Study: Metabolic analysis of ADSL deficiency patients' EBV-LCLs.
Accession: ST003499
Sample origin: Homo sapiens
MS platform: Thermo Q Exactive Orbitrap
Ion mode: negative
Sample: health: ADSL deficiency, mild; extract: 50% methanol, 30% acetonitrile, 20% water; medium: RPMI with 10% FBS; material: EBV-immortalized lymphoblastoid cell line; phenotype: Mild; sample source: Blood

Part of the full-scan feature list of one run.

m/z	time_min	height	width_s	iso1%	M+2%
82.030	10.27	1.2e5	35	-	-
114.936	10.27	8.2e4	8	-	-
125.900	10.29	3.7e5	18	-	-
96.009	10.29	3.7e5	140	-	-
132.043	10.29	1.8e5	14	-	-
145.109	10.29	1.4e5	15	-	-
329.078	10.29	5.9e4	13	-	-
111.020	10.31	4.5e5	20	-	-
219.186	10.31	1.1e5	15	-	-
215.029	10.31	1.0e5	11	-	-
145.013	10.31	9.9e4	16	-	-
94.993	10.31	9.7e4	8	-	-
342.134	10.31	9.1e4	9	-	-
487.179	10.31	8.8e4	10	-	-
263.100	10.31	8.4e4	6	-	-
100.004	10.31	8.2e4	20	-	-
621.184	10.31	7.6e4	8	-	-
214.049	10.31	7.1e4	9	-	-
187.004	10.31	6.6e4	10	-	-
197.082	10.31	6.4e4	29	-	-
321.079	10.33	1.9e5	9	-	-
453.133	10.33	1.1e5	9	-	-
194.082	10.33	9.8e4	23	-	-
94.030	10.33	9.1e4	25	-	-
489.131	10.33	8.3e4	8	-	-
207.087	10.33	7.1e4	15	-	-
94.984	10.33	7.1e4	15	-	-
789.235	10.33	6.0e4	6	-	-
153.028	10.36	6.4e5	14	-	-
285.082	10.36	4.1e5	9	-	-
357.077	10.36	1.2e5	9	-	-
249.055	10.36	8.6e4	14	-	-
473.163	10.36	6.5e4	8	-	-
307.009	10.36	5.8e4	8	-	-
181.014	10.36	5.4e4	15	-	-
155.035	10.36	5.2e4	15	-	-
325.126	10.36	5.2e4	10	-	-
305.012	10.38	4.8e5	13	-	-
343.062	10.38	1.3e5	9	-	-
180.989	10.38	1.0e5	215	-	-
139.023	10.38	7.3e4	15	-	-
397.005	10.38	7.3e4	14	-	-
108.022	10.38	6.9e4	31	-	-
126.056	10.38	6.6e4	28	-	-
219.161	10.38	5.8e4	8	-	-
382.989	10.38	5.5e4	11	-	-
208.098	10.38	5.3e4	26	-	-
97.029	10.38	5.1e4	15	-	-
352.137	10.38	5.1e4	10	-	-
306.011	10.38	5.0e4	8	-	-
150.002	10.38	5.0e4	11	-	-
193.021	10.40	1.9e5	10	-	-
341.109	10.40	1.6e5	15	-	-
177.023	10.40	1.1e5	11	-	-
207.103	10.40	9.6e4	15	-	-
94.977	10.40	8.0e4	6	-	-
159.103	10.40	5.5e4	20	-	-
273.008	10.42	2.1e5	10	-	-
258.992	10.42	1.5e5	9	-	-
216.024	10.42	1.2e5	11	-	-
298.985	10.42	1.0e5	6	-	-
221.150	10.42	8.9e4	19	-	-
313.001	10.42	8.9e4	9	-	-
383.054	10.42	7.5e4	5	-	-
140.035	10.42	6.4e4	14	-	-
202.072	10.42	6.2e4	21	-	-
162.960	10.44	3.3e5	11	-	-
176.817	10.44	1.4e5	11	-	-
229.072	10.44	1.4e5	143	-	-
140.919	10.44	1.2e5	14	-	-
222.765	10.44	6.4e4	11	-	-
224.763	10.44	6.2e4	8	-	-
378.973	10.44	5.8e4	6	-	-
125.061	10.44	5.7e4	15	-	-
94.985	10.44	5.6e4	13	-	-
234.922	10.44	5.6e4	8	-	-
283.155	10.44	5.4e4	18	-	-
154.947	10.46	4.8e5	14	-	-
104.035	10.46	2.9e5	5	-	-
184.968	10.46	2.2e5	18	-	-
188.939	10.46	1.3e5	10	-	-
206.047	10.46	1.1e5	14	-	-
142.917	10.46	1.0e5	14	-	-
155.947	10.46	6.8e4	9	-	-
103.015	10.46	6.3e4	16	-	-
166.040	10.46	5.1e4	16	-	-
239.093	10.46	5.0e4	26	-	-
232.925	10.48	5.3e5	11	-	-
173.957	10.48	3.9e5	11	16	-
195.906	10.48	3.4e5	8	-	-
228.932	10.48	2.5e5	10	-	-
80.917	10.48	2.2e5	16	-	-
235.954	10.48	2.0e5	14	-	-
156.943	10.48	1.7e5	13	-	-
331.556	10.48	1.5e5	9	-	-
122.968	10.48	1.3e5	16	-	-
126.905	10.48	1.3e5	21	-	-
252.884	10.48	1.1e5	11	-	-
123.946	10.48	1.0e5	10	-	-
94.993	10.48	9.2e4	10	-	-
